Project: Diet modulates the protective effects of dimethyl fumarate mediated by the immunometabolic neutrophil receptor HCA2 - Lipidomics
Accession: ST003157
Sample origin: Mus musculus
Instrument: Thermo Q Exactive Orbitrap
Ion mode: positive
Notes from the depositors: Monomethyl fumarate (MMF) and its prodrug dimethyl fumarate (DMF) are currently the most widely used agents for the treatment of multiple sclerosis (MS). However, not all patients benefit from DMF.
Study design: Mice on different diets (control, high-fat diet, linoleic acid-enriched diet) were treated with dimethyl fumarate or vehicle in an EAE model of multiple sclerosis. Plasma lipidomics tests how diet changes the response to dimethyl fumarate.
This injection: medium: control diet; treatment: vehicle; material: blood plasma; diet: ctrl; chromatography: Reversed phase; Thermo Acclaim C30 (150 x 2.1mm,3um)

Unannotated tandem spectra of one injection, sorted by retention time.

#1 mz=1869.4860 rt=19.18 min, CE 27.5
> 144.250 ... 578
> 144.446 ... 572
> 165.322 ... 574
> 178.951 ... 538
> 200.764 ... 655
> 219.821 ... 560
> 337.274 ... 788
> 391.839 ... 870
> 406.492 ... 796
> 431.383 ... 753
> 608.542 ... 940
> 948.044 ... 961
> 972.042 ... 948
> 1025.523 ... 999

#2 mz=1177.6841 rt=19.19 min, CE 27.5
> 90.977 ... 839
> 91.951 ... 999
> 98.854 ... 235
> 158.965 ... 706
> 225.964 ... 227
> 491.732 ... 264
> 882.235 ... 248
> 919.105 ... 267
> 1106.588 ... 239

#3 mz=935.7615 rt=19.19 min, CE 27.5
> 91.949 ... 999
> 91.954 ... 892
> 274.240 ... 491
> 320.689 ... 440
> 516.082 ... 471
> 605.488 ... 474

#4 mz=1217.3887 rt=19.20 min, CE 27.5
> 91.951 ... 999
> 148.843 ... 318
> 209.112 ... 404
> 225.045 ... 339
> 239.097 ... 554
> 294.766 ... 332
> 299.062 ... 366
> 332.126 ... 338
> 340.079 ... 380
> 400.488 ... 345
> 436.850 ... 322
> 700.128 ... 399
> 966.466 ... 384
> 1061.766 ... 372

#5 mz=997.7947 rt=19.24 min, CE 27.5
> 79.054 ... 587
> 81.070 ... 746
> 91.055 ... 667
> 91.949 ... 999
> 93.070 ... 526
> 95.086 ... 967
> 107.086 ... 420
> 109.102 ... 454
> 117.071 ... 375
> 119.085 ... 566
> 133.102 ... 517
> 184.074 ... 486
> 382.163 ... 375
> 627.097 ... 350

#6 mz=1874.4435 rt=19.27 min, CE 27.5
> 228.544 ... 43
> 339.291 ... 42
> 351.232 ... 97
> 623.107 ... 41
> 643.473 ... 88
> 645.491 ... 168
> 646.496 ... 53
> 647.511 ... 83
> 669.490 ... 158
> 671.507 ... 163
> 923.711 ... 624
> 924.710 ... 248
> 973.728 ... 999
> 974.732 ... 425

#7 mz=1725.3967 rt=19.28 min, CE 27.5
> 196.251 ... 38
> 199.188 ... 35
> 292.309 ... 42
> 443.910 ... 46
> 445.248 ... 42
> 573.492 ... 85
> 593.453 ... 78
> 595.469 ... 131
> 619.476 ... 103
> 620.478 ... 60
> 712.240 ... 49
> 873.698 ... 999
> 874.700 ... 559
> 899.712 ... 105

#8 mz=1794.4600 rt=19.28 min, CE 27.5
> 165.245 ... 392
> 174.600 ... 375
> 205.421 ... 362
> 227.198 ... 419
> 573.492 ... 818
> 597.491 ... 999
> 1398.999 ... 543
> 1435.533 ... 628

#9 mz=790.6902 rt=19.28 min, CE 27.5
> 61.949 ... 286
> 71.086 ... 384
> 72.978 ... 315
> 83.086 ... 296
> 91.948 ... 626
> 91.954 ... 999
> 104.891 ... 310
> 109.102 ... 440
> 184.075 ... 526
> 222.231 ... 325
> 493.429 ... 705
> 575.507 ... 666
> 704.953 ... 504

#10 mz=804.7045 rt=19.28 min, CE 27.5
> 57.070 ... 561
> 81.070 ... 741
> 83.086 ... 559
> 91.948 ... 816
> 91.953 ... 916
> 95.086 ... 866
> 97.101 ... 572
> 109.101 ... 572
> 123.118 ... 454
> 135.117 ... 513
> 184.074 ... 505
> 507.444 ... 999
> 610.772 ... 445
> 712.855 ... 422

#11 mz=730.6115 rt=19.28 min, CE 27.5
> 67.900 ... 133
> 89.912 ... 178
> 91.946 ... 330
> 91.952 ... 999
> 133.937 ... 169
> 426.822 ... 186
> 612.384 ... 221

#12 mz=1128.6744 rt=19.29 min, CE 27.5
> 90.977 ... 986
> 91.949 ... 429
> 91.955 ... 279
> 158.965 ... 999
> 191.998 ... 147
> 193.015 ... 130
> 226.952 ... 219
> 238.915 ... 147
> 259.757 ... 170
> 456.767 ... 146
> 760.394 ... 164
> 924.718 ... 200
> 1069.812 ... 143
> 1080.243 ... 149

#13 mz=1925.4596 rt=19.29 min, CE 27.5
> 153.162 ... 311
> 161.422 ... 325
> 202.842 ... 393
> 208.282 ... 447
> 340.012 ... 705
> 705.713 ... 559
> 739.905 ... 551
> 924.716 ... 653
> 973.735 ... 999
> 992.422 ... 529
> 1294.088 ... 699

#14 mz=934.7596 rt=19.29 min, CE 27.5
> 91.949 ... 999
> 132.971 ... 469
> 256.044 ... 546
> 281.867 ... 526
> 410.967 ... 542
> 725.331 ... 481

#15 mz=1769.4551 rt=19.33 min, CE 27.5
> 130.739 ... 250
> 131.086 ... 366
> 139.105 ... 248
> 170.525 ... 305
> 198.766 ... 383
> 201.925 ... 340
> 244.222 ... 327
> 283.607 ... 404
> 369.218 ... 420
> 573.491 ... 999
> 597.493 ... 908
> 755.796 ... 455
> 1041.917 ... 578

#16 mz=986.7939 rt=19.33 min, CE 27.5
> 91.953 ... 999
> 190.045 ... 250
> 901.702 ... 310
> 902.948 ... 245

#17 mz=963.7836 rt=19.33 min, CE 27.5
> 71.886 ... 208
> 81.070 ... 232
> 91.947 ... 379
> 91.953 ... 999
> 202.224 ... 232
> 240.082 ... 222
> 468.953 ... 200
> 618.167 ... 238

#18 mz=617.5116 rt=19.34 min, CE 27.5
> 71.086 ... 360
> 81.070 ... 452
> 83.086 ... 355
> 87.976 ... 289
> 91.951 ... 999
> 95.086 ... 443
> 265.253 ... 283
> 279.233 ... 329
> 336.344 ... 380
> 617.513 ... 593

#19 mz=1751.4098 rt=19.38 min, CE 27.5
> 179.703 ... 70
> 248.959 ... 73
> 597.490 ... 110
> 619.469 ... 376
> 621.495 ... 155
> 873.698 ... 839
> 874.704 ... 516
> 899.716 ... 999
> 900.716 ... 501
> 973.628 ... 91
> 1125.939 ... 89
> 1294.072 ... 103
> 1475.684 ... 113
> 1651.070 ... 102

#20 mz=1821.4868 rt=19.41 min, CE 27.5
> 131.085 ... 103
> 133.101 ... 150
> 135.117 ... 133
> 147.117 ... 122
> 161.133 ... 102
> 203.180 ... 103
> 263.238 ... 178
> 337.274 ... 249
> 597.489 ... 488
> 598.496 ... 184
> 599.505 ... 999
> 600.509 ... 275
> 623.507 ... 144
> 647.507 ... 289

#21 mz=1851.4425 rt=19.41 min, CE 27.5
> 595.477 ... 121
> 596.484 ... 71
> 621.488 ... 135
> 643.479 ... 88
> 645.494 ... 116
> 647.513 ... 103
> 669.490 ... 171
> 670.497 ... 103
> 923.712 ... 815
> 924.720 ... 408
> 949.728 ... 999
> 950.731 ... 480
> 999.738 ... 94
> 1284.752 ... 76

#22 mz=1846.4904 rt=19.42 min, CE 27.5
> 131.086 ... 145
> 133.101 ... 197
> 150.303 ... 152
> 337.276 ... 244
> 351.527 ... 232
> 524.120 ... 315
> 573.491 ... 999
> 574.496 ... 356
> 599.506 ... 830
> 647.507 ... 508
> 786.541 ... 276
> 947.485 ... 320
> 1082.797 ... 310
> 1623.839 ... 326

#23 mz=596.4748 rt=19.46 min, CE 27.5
> 67.055 ... 515
> 79.055 ... 398
> 81.070 ... 590
> 91.949 ... 999
> 93.070 ... 598
> 95.086 ... 629
> 96.089 ... 272
> 107.086 ... 403
> 121.102 ... 551
> 136.121 ... 319
> 168.214 ... 353
> 336.290 ... 334
> 543.270 ... 354
> 596.481 ... 361

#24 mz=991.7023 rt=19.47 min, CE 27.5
> 82.004 ... 227
> 89.917 ... 208
> 91.950 ... 828
> 148.088 ... 216
> 265.224 ... 219
> 351.352 ... 234
> 405.288 ... 236
> 457.694 ... 260
> 567.083 ... 245
> 923.701 ... 999

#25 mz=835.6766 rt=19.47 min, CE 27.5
> 60.984 ... 208
> 61.993 ... 185
> 62.897 ... 191
> 70.963 ... 219
> 91.950 ... 859
> 114.108 ... 238
> 155.801 ... 232
> 184.074 ... 377
> 498.664 ... 247
> 735.270 ... 254
> 835.679 ... 999

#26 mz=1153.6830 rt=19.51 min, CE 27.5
> 90.977 ... 999
> 91.950 ... 498
> 158.965 ... 674
> 215.772 ... 105
> 226.952 ... 313
> 236.973 ... 109
> 537.531 ... 139
> 537.620 ... 114
> 696.899 ... 132
> 917.114 ... 134
> 949.716 ... 241

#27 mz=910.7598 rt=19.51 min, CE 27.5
> 91.953 ... 999
> 95.086 ... 183
> 267.911 ... 238
> 899.995 ... 239

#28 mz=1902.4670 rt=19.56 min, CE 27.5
> 645.489 ... 689
> 646.491 ... 366
> 667.463 ... 389
> 671.503 ... 533
> 925.736 ... 322
> 949.730 ... 999
> 950.738 ... 335
> 973.735 ... 705
> 974.743 ... 680
> 975.744 ... 751
> 999.748 ... 993
> 1108.564 ... 276
> 1276.168 ... 324
> 1883.740 ... 349

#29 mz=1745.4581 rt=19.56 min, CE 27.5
> 157.031 ... 433
> 169.951 ... 418
> 187.489 ... 465
> 214.466 ... 477
> 243.820 ... 528
> 260.395 ... 435
> 354.099 ... 600
> 530.387 ... 557
> 539.722 ... 600
> 573.491 ... 999
> 574.495 ... 832
> 779.479 ... 699
> 1441.785 ... 754

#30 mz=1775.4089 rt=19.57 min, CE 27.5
> 160.564 ... 156
> 302.877 ... 203
> 364.883 ... 181
> 472.049 ... 274
> 595.458 ... 261
> 778.699 ... 279
> 873.700 ... 606
> 923.704 ... 999
> 924.708 ... 408
> 950.728 ... 318
> 992.491 ... 307

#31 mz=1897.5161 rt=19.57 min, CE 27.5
> 131.085 ... 547
> 132.968 ... 529
> 159.059 ... 580
> 171.131 ... 574
> 176.030 ... 683
> 213.311 ... 684
> 214.548 ... 617
> 216.645 ... 705
> 252.695 ... 796
> 264.660 ... 683
> 444.246 ... 846
> 637.011 ... 946
> 891.075 ... 991
> 906.380 ... 999

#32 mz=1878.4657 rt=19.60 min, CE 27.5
> 645.487 ... 501
> 646.493 ... 167
> 647.503 ... 154
> 671.510 ... 211
> 925.725 ... 732
> 926.742 ... 174
> 949.725 ... 156
> 950.740 ... 186
> 973.733 ... 184
> 974.736 ... 391
> 975.744 ... 999
> 999.750 ... 139
> 1000.747 ... 214
> 1001.767 ... 274

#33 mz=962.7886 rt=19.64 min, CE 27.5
> 81.071 ... 442
> 83.086 ... 475
> 91.949 ... 999
> 91.955 ... 680
> 167.053 ... 463
> 182.956 ... 412
> 195.818 ... 406
> 200.954 ... 460
> 326.833 ... 445
> 586.269 ... 461
> 676.202 ... 473

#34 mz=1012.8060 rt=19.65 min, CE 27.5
> 91.952 ... 999
> 273.290 ... 189
> 402.966 ... 182
> 420.962 ... 204
> 513.450 ... 239
> 530.850 ... 202

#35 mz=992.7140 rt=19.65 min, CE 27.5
> 91.951 ... 999
> 106.939 ... 257
> 245.969 ... 303
> 533.875 ... 353
> 979.085 ... 379

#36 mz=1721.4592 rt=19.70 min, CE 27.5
> 121.102 ... 254
> 171.068 ... 198
> 288.369 ... 209
> 337.275 ... 340
> 547.475 ... 999
> 573.492 ... 987
> 575.512 ... 470
> 599.510 ... 746
> 601.528 ... 289
> 651.060 ... 244
> 782.624 ... 264
> 1257.121 ... 282
> 1341.882 ... 357
> 1416.634 ... 341

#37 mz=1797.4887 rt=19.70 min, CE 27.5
> 135.117 ... 507
> 203.179 ... 545
> 269.227 ... 316
> 337.275 ... 666
> 339.291 ... 458
> 547.474 ... 316
> 573.490 ... 345
> 575.501 ... 617
> 599.506 ... 999
> 600.512 ... 379
> 601.525 ... 350
> 623.507 ... 442
> 969.261 ... 317
> 1237.964 ... 343

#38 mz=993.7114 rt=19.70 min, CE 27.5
> 91.951 ... 248
> 102.859 ... 78
> 114.055 ... 49
> 187.947 ... 46
> 408.147 ... 54
> 600.728 ... 49
> 621.488 ... 94
> 645.486 ... 222
> 925.730 ... 999

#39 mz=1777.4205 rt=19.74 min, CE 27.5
> 573.489 ... 189
> 574.495 ... 174
> 575.499 ... 187
> 597.487 ... 155
> 600.508 ... 160
> 601.514 ... 132
> 621.490 ... 125
> 643.473 ... 127
> 899.714 ... 999
> 900.717 ... 743
> 925.730 ... 137
> 949.728 ... 252
> 950.731 ... 157
> 976.759 ... 129

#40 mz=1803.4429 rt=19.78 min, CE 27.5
> 621.485 ... 291
> 643.471 ... 219
> 645.485 ... 248
> 671.505 ... 188
> 693.494 ... 189
> 875.716 ... 305
> 899.714 ... 892
> 900.716 ... 390
> 925.727 ... 999
> 926.733 ... 501
> 949.728 ... 785
> 950.739 ... 508
> 975.743 ... 706
> 976.752 ... 571

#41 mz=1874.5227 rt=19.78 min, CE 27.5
> 129.070 ... 326
> 131.085 ... 285
> 147.117 ... 293
> 265.255 ... 301
> 339.291 ... 999
> 339.605 ... 286
> 370.979 ... 376
> 383.440 ... 338
> 601.522 ... 601
> 625.525 ... 496
> 649.521 ... 930
> 899.885 ... 380
> 1090.698 ... 390
> 1487.387 ... 511

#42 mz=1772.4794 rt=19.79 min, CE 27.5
> 131.085 ... 185
> 145.102 ... 205
> 163.148 ... 193
> 192.133 ... 161
> 203.181 ... 202
> 235.351 ... 221
> 242.783 ... 188
> 250.322 ... 202
> 313.274 ... 549
> 477.598 ... 236
> 571.286 ... 254
> 573.490 ... 281
> 575.502 ... 999
> 599.511 ... 276

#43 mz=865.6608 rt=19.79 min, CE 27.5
> 67.055 ... 302
> 81.070 ... 329
> 91.954 ... 992
> 194.842 ... 283
> 197.082 ... 999
> 210.074 ... 276
> 260.283 ... 320
> 269.226 ... 314
> 632.027 ... 349
> 650.583 ... 351

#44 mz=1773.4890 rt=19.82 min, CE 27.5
> 123.117 ... 115
> 133.101 ... 111
> 135.117 ... 141
> 263.237 ... 188
> 337.274 ... 194
> 573.489 ... 555
> 574.492 ... 172
> 575.507 ... 499
> 576.513 ... 157
> 599.505 ... 999
> 600.509 ... 335
> 601.522 ... 232
> 621.490 ... 132
> 649.523 ... 105

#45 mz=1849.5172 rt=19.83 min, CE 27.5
> 131.086 ... 220
> 133.101 ... 231
> 269.229 ... 189
> 337.276 ... 257
> 339.291 ... 346
> 599.506 ... 914
> 625.522 ... 274
> 649.520 ... 403
> 742.390 ... 193
> 901.726 ... 999
> 902.735 ... 630
> 976.643 ... 214
> 1205.404 ... 212
> 1773.900 ... 213

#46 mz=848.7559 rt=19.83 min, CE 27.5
> 67.054 ... 386
> 71.086 ... 351
> 81.070 ... 999
> 83.086 ... 542
> 91.949 ... 657
> 91.955 ... 778
> 95.086 ... 873
> 96.089 ... 367
> 109.102 ... 571
> 110.105 ... 396
> 133.102 ... 443
> 550.478 ... 490
> 551.493 ... 420
> 603.510 ... 422

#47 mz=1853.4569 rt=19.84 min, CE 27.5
> 175.149 ... 243
> 271.115 ... 250
> 337.275 ... 334
> 397.700 ... 264
> 509.548 ... 265
> 599.507 ... 999
> 600.510 ... 718
> 650.531 ... 318
> 745.789 ... 304
> 906.951 ... 329
> 925.726 ... 530
> 949.733 ... 585
> 975.743 ... 819
> 1193.009 ... 294

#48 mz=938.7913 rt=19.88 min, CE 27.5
> 79.054 ... 204
> 91.950 ... 999
> 133.949 ... 230
> 290.113 ... 229
> 314.937 ... 251
> 337.292 ... 246
> 366.785 ... 268
> 424.790 ... 265
> 425.896 ... 274
> 459.866 ... 260

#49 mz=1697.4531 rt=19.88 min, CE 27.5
> 163.148 ... 141
> 263.237 ... 136
> 292.493 ... 141
> 391.657 ... 148
> 547.476 ... 274
> 549.490 ... 166
> 552.932 ... 137
> 571.475 ... 368
> 573.489 ... 726
> 575.508 ... 225
> 599.504 ... 999
> 663.395 ... 160
> 1019.397 ... 155
> 1120.743 ... 183

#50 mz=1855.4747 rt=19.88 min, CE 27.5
> 621.487 ... 183
> 625.521 ... 110
> 647.511 ... 197
> 671.506 ... 244
> 672.509 ... 111
> 901.721 ... 427
> 925.741 ... 337
> 926.749 ... 191
> 951.747 ... 563
> 952.753 ... 151
> 975.745 ... 999
> 976.745 ... 460
> 977.766 ... 165
> 1580.190 ... 109

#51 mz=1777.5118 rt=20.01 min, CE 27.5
> 135.117 ... 220
> 263.239 ... 216
> 337.275 ... 204
> 574.499 ... 163
> 575.506 ... 479
> 576.507 ... 394
> 577.511 ... 253
> 597.491 ... 423
> 598.495 ... 357
> 599.505 ... 999
> 600.508 ... 786
> 601.521 ... 545
> 602.523 ... 350
> 626.529 ... 194

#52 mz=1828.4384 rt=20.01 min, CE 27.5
> 351.230 ... 54
> 575.505 ... 128
> 576.509 ... 56
> 597.488 ... 141
> 599.502 ... 76
> 600.508 ... 60
> 601.519 ... 135
> 602.524 ... 137
> 623.507 ... 45
> 626.522 ... 48
> 645.487 ... 73
> 647.504 ... 51
> 669.489 ... 123
> 925.729 ... 999

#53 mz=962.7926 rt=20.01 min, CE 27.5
> 81.070 ... 569
> 91.948 ... 871
> 91.955 ... 999
> 95.086 ... 386
> 113.040 ... 376
> 206.071 ... 406
> 282.174 ... 395

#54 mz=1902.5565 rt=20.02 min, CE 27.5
> 132.192 ... 450
> 147.117 ... 855
> 171.117 ... 730
> 177.246 ... 480
> 177.970 ... 595
> 227.231 ... 535
> 231.704 ... 646
> 343.861 ... 714
> 354.684 ... 753
> 506.963 ... 649
> 601.515 ... 999
> 943.473 ... 953
> 1479.786 ... 999
> 1829.325 ... 879

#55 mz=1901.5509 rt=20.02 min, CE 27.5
> 145.384 ... 467
> 168.225 ... 462
> 195.157 ... 528
> 203.949 ... 601
> 224.050 ... 747
> 291.741 ... 648
> 376.608 ... 679
> 396.055 ... 775
> 493.623 ... 771
> 518.379 ... 774
> 647.512 ... 887
> 673.760 ... 719
> 747.815 ... 771
> 1797.220 ... 999

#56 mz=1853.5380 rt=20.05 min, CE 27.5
> 133.102 ... 300
> 135.117 ... 271
> 575.508 ... 483
> 576.514 ... 407
> 577.518 ... 300
> 600.514 ... 346
> 601.518 ... 999
> 602.523 ... 892
> 603.527 ... 295
> 625.527 ... 427
> 626.527 ... 293
> 647.511 ... 300
> 648.515 ... 413
> 649.521 ... 448

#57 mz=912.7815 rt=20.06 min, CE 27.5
> 87.036 ... 138
> 91.948 ... 332
> 91.954 ... 999
> 95.086 ... 186
> 119.873 ... 144
> 356.735 ... 150
> 475.553 ... 147
> 515.731 ... 188
> 670.078 ... 189

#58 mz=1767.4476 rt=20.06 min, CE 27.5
> 351.229 ... 79
> 575.502 ... 65
> 597.491 ... 109
> 598.489 ... 117
> 599.509 ... 92
> 669.490 ... 152
> 680.819 ... 71
> 700.033 ... 61
> 863.713 ... 376
> 864.716 ... 146
> 925.729 ... 999
> 926.736 ... 521
> 1133.100 ... 68
> 1342.266 ... 71

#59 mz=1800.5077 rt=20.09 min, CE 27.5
> 131.085 ... 127
> 133.101 ... 184
> 135.117 ... 149
> 203.180 ... 105
> 263.237 ... 113
> 339.291 ... 149
> 575.506 ... 999
> 576.509 ... 363
> 597.493 ... 121
> 599.509 ... 215
> 601.521 ... 449
> 602.528 ... 124
> 623.505 ... 215
> 647.505 ... 331

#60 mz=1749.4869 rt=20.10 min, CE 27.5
> 121.101 ... 221
> 203.180 ... 212
> 265.254 ... 169
> 311.259 ... 170
> 313.274 ... 209
> 337.275 ... 229
> 339.289 ... 178
> 549.492 ... 285
> 573.491 ... 283
> 575.505 ... 999
> 597.489 ... 679
> 599.506 ... 454
> 601.524 ... 252
> 625.524 ... 189

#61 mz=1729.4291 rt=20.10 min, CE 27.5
> 571.474 ... 80
> 575.504 ... 49
> 593.455 ... 41
> 595.468 ... 47
> 597.489 ... 84
> 598.497 ... 37
> 619.473 ... 165
> 621.490 ... 45
> 849.700 ... 108
> 850.709 ... 41
> 875.713 ... 999
> 876.717 ... 558
> 901.732 ... 132
> 989.305 ... 41

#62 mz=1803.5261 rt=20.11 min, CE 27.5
> 133.101 ... 479
> 135.117 ... 609
> 339.292 ... 450
> 575.506 ... 754
> 576.508 ... 835
> 597.490 ... 468
> 599.508 ... 816
> 600.510 ... 633
> 601.520 ... 999
> 602.524 ... 824
> 623.510 ... 461
> 624.513 ... 457
> 625.521 ... 512
> 925.713 ... 462

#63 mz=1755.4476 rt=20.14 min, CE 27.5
> 575.508 ... 103
> 597.490 ... 147
> 619.473 ... 118
> 621.492 ... 119
> 645.489 ... 148
> 849.696 ... 106
> 875.712 ... 660
> 876.711 ... 392
> 901.729 ... 999
> 902.733 ... 574
> 925.738 ... 80
> 926.748 ... 72
> 927.751 ... 146
> 928.759 ... 80

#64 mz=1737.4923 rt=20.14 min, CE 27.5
> 203.180 ... 219
> 263.237 ... 202
> 287.239 ... 205
> 337.277 ... 199
> 368.510 ... 195
> 561.491 ... 564
> 563.510 ... 213
> 575.506 ... 999
> 587.500 ... 227
> 599.507 ... 596
> 600.506 ... 240
> 601.530 ... 244
> 768.750 ... 186
> 836.217 ... 204

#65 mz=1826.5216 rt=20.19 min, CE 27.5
> 133.102 ... 203
> 147.117 ... 176
> 203.180 ... 265
> 269.229 ... 251
> 313.278 ... 302
> 337.275 ... 256
> 339.292 ... 237
> 575.503 ... 999
> 598.683 ... 212
> 601.516 ... 977
> 602.536 ... 192
> 623.509 ... 293
> 625.529 ... 315
> 647.511 ... 307

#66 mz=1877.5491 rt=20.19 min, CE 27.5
> 133.101 ... 391
> 202.758 ... 261
> 205.179 ... 263
> 220.895 ... 258
> 261.289 ... 270
> 261.795 ... 278
> 339.292 ... 784
> 343.285 ... 283
> 539.157 ... 344
> 708.596 ... 410
> 902.734 ... 538
> 928.756 ... 999
> 929.753 ... 708
> 1707.579 ... 403

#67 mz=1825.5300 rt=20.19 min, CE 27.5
> 133.102 ... 253
> 199.569 ... 254
> 337.276 ... 275
> 365.830 ... 235
> 394.974 ... 285
> 467.315 ... 284
> 514.076 ... 267
> 575.508 ... 805
> 601.522 ... 999
> 623.509 ... 388
> 687.599 ... 325
> 1031.416 ... 297
> 1076.006 ... 324
> 1278.662 ... 342

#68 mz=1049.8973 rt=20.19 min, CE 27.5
> 80.969 ... 17
> 86.097 ... 87
> 91.951 ... 57
> 119.002 ... 18
> 125.000 ... 33
> 125.080 ... 18
> 182.014 ... 20
> 184.074 ... 999
> 310.309 ... 22
> 370.189 ... 19
> 463.653 ... 19
> 564.111 ... 21
> 693.480 ... 22
> 1010.033 ... 24

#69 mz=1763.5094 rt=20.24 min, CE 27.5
> 135.116 ... 443
> 139.636 ... 329
> 204.102 ... 422
> 229.839 ... 386
> 235.243 ... 424
> 340.497 ... 489
> 384.929 ... 513
> 400.468 ... 554
> 541.802 ... 597
> 563.503 ... 596
> 575.500 ... 999
> 589.525 ... 958
> 1347.419 ... 677
> 1358.902 ... 753

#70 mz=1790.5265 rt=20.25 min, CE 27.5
> 242.246 ... 343
> 263.239 ... 380
> 285.765 ... 351
> 311.240 ... 395
> 402.449 ... 416
> 437.857 ... 389
> 443.320 ... 406
> 517.319 ... 427
> 575.512 ... 472
> 589.523 ... 999
> 601.517 ... 624
> 716.938 ... 425
> 843.277 ... 431
> 877.728 ... 457

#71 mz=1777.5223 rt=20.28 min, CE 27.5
> 133.101 ... 134
> 135.117 ... 194
> 203.180 ... 164
> 265.253 ... 155
> 337.274 ... 177
> 339.290 ... 243
> 573.489 ... 485
> 574.494 ... 159
> 575.505 ... 700
> 576.508 ... 245
> 601.521 ... 999
> 602.523 ... 356
> 603.535 ... 179
> 623.504 ... 200

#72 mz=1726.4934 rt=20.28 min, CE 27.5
> 121.102 ... 124
> 203.180 ... 140
> 313.275 ... 235
> 337.275 ... 123
> 547.476 ... 146
> 549.489 ... 454
> 550.495 ... 112
> 573.490 ... 390
> 574.494 ... 123
> 575.505 ... 999
> 576.509 ... 352
> 577.519 ... 215
> 601.520 ... 247
> 623.505 ... 177

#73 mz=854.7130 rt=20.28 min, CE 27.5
> 67.055 ... 60
> 81.070 ... 90
> 85.101 ... 51
> 91.953 ... 90
> 94.969 ... 48
> 95.086 ... 98
> 109.102 ... 61
> 573.477 ... 64
> 577.519 ... 52
> 578.513 ... 47
> 597.487 ... 63
> 598.490 ... 84
> 599.493 ... 50
> 854.722 ... 999

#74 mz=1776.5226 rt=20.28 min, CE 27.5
> 133.101 ... 216
> 203.181 ... 235
> 269.225 ... 249
> 313.274 ... 292
> 573.489 ... 242
> 575.503 ... 999
> 576.509 ... 212
> 577.520 ... 367
> 601.524 ... 338
> 623.507 ... 338
> 851.712 ... 254
> 852.721 ... 338
> 877.728 ... 490
> 878.731 ... 576

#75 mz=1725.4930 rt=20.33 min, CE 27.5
> 173.304 ... 130
> 203.181 ... 139
> 239.096 ... 225
> 246.167 ... 163
> 281.434 ... 148
> 299.063 ... 243
> 313.275 ... 226
> 318.242 ... 145
> 549.489 ... 301
> 575.508 ... 999
> 748.808 ... 170
> 1031.488 ... 208
> 1103.318 ... 195
> 1171.411 ... 212

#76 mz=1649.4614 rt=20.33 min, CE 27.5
> 116.139 ... 95
> 116.953 ... 105
> 146.393 ... 117
> 161.907 ... 109
> 334.204 ... 203
> 445.780 ... 230
> 523.477 ... 432
> 547.479 ... 305
> 549.491 ... 669
> 573.492 ... 444
> 575.504 ... 999
> 768.162 ... 196
> 846.510 ... 223
> 864.192 ... 215

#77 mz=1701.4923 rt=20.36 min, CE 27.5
> 121.102 ... 58
> 123.117 ... 75
> 263.238 ... 123
> 547.474 ... 77
> 549.489 ... 288
> 550.493 ... 100
> 573.489 ... 302
> 574.493 ... 100
> 575.505 ... 999
> 576.509 ... 344
> 599.505 ... 381
> 600.508 ... 140
> 601.521 ... 145
> 602.524 ... 57

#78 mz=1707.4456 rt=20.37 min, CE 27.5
> 571.468 ... 63
> 575.505 ... 132
> 576.511 ... 49
> 595.470 ... 69
> 597.487 ... 262
> 598.491 ... 94
> 599.506 ... 75
> 621.488 ... 110
> 622.492 ... 53
> 851.712 ... 695
> 852.715 ... 395
> 877.729 ... 999
> 878.732 ... 678
> 904.757 ... 48

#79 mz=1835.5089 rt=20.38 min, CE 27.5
> 599.508 ... 63
> 601.521 ... 91
> 623.507 ... 163
> 649.518 ... 89
> 650.527 ... 62
> 671.503 ... 166
> 673.521 ... 110
> 877.734 ... 65
> 903.742 ... 522
> 904.743 ... 175
> 953.758 ... 999
> 954.764 ... 451
> 979.777 ... 340
> 980.782 ... 138

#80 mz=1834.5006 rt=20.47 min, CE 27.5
> 351.230 ... 153
> 577.519 ... 139
> 599.503 ... 163
> 601.522 ... 108
> 625.520 ... 155
> 645.493 ... 98
> 649.524 ... 148
> 671.500 ... 263
> 903.745 ... 359
> 927.744 ... 999
> 928.748 ... 784
> 929.754 ... 409
> 953.762 ... 669
> 979.773 ... 172

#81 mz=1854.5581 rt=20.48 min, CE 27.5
> 133.101 ... 128
> 135.117 ... 184
> 145.101 ... 122
> 149.132 ... 144
> 265.253 ... 242
> 339.291 ... 244
> 577.520 ... 999
> 578.528 ... 203
> 603.537 ... 900
> 604.539 ... 244
> 623.505 ... 169
> 649.522 ... 599
> 650.527 ... 138
> 904.743 ... 122

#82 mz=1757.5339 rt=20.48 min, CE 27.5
> 575.503 ... 729
> 576.508 ... 813
> 577.513 ... 798
> 599.504 ... 798
> 600.510 ... 906
> 601.517 ... 999
> 602.523 ... 948
> 603.529 ... 646
> 877.729 ... 700
> 901.729 ... 958
> 902.733 ... 581
> 903.752 ... 375
> 927.746 ... 653
> 928.747 ... 390

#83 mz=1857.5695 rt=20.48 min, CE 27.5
> 135.117 ... 405
> 339.290 ... 464
> 577.519 ... 244
> 578.525 ... 294
> 601.522 ... 461
> 602.526 ... 411
> 603.535 ... 999
> 604.539 ... 711
> 625.520 ... 316
> 627.540 ... 256
> 629.553 ... 290
> 649.525 ... 504
> 650.529 ... 411
> 651.529 ... 255

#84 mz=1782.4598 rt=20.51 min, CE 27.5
> 575.505 ... 184
> 576.508 ... 149
> 577.518 ... 218
> 599.505 ... 264
> 600.507 ... 161
> 601.519 ... 247
> 602.525 ... 192
> 603.530 ... 144
> 604.535 ... 82
> 626.524 ... 81
> 627.535 ... 90
> 671.502 ... 122
> 877.726 ... 314
> 927.744 ... 999

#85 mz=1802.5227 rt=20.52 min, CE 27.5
> 194.975 ... 456
> 303.315 ... 449
> 347.857 ... 497
> 351.720 ... 497
> 391.989 ... 470
> 397.216 ... 467
> 472.950 ... 509
> 530.639 ... 468
> 551.505 ... 653
> 577.521 ... 999
> 853.787 ... 538
> 877.725 ... 860
> 893.755 ... 632
> 1090.904 ... 647

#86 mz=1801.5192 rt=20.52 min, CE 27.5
> 352.919 ... 307
> 377.960 ... 375
> 385.665 ... 290
> 417.861 ... 320
> 577.520 ... 573
> 623.509 ... 588
> 649.519 ... 374
> 877.733 ... 588
> 892.751 ... 634
> 929.757 ... 692
> 930.767 ... 999
> 931.760 ... 830
> 956.779 ... 856
> 957.781 ... 536

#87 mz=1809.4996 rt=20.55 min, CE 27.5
> 597.490 ... 72
> 599.502 ... 104
> 623.501 ... 86
> 625.520 ... 115
> 647.502 ... 184
> 877.724 ... 88
> 903.745 ... 776
> 904.745 ... 124
> 927.746 ... 196
> 928.748 ... 266
> 929.760 ... 999
> 953.754 ... 104
> 954.766 ... 127
> 955.773 ... 150

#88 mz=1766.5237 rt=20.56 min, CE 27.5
> 129.603 ... 79
> 133.073 ... 94
> 139.256 ... 96
> 167.441 ... 101
> 173.133 ... 109
> 210.018 ... 109
> 210.621 ... 112
> 366.581 ... 139
> 575.506 ... 238
> 577.521 ... 999
> 578.529 ... 278
> 649.518 ... 227
> 1643.519 ... 184

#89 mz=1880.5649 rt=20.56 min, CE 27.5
> 136.204 ... 197
> 210.562 ... 238
> 216.387 ... 230
> 242.145 ... 243
> 355.374 ... 281
> 389.325 ... 244
> 597.490 ... 346
> 603.540 ... 999
> 715.592 ... 316
> 903.752 ... 390
> 904.754 ... 584
> 929.765 ... 664
> 930.766 ... 840
> 931.184 ... 320

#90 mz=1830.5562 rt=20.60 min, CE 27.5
> 135.117 ... 144
> 203.180 ... 157
> 265.254 ... 213
> 313.279 ... 143
> 339.292 ... 280
> 577.521 ... 854
> 578.521 ... 376
> 603.537 ... 999
> 604.546 ... 264
> 623.514 ... 144
> 625.523 ... 160
> 627.539 ... 162
> 649.525 ... 228
> 651.538 ... 191

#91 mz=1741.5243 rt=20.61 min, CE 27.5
> 313.274 ... 192
> 339.292 ... 168
> 561.489 ... 216
> 563.502 ... 266
> 575.505 ... 341
> 577.521 ... 598
> 578.523 ... 229
> 589.520 ... 213
> 599.505 ... 270
> 601.521 ... 225
> 603.535 ... 175
> 625.523 ... 266
> 929.760 ... 999
> 930.764 ... 636
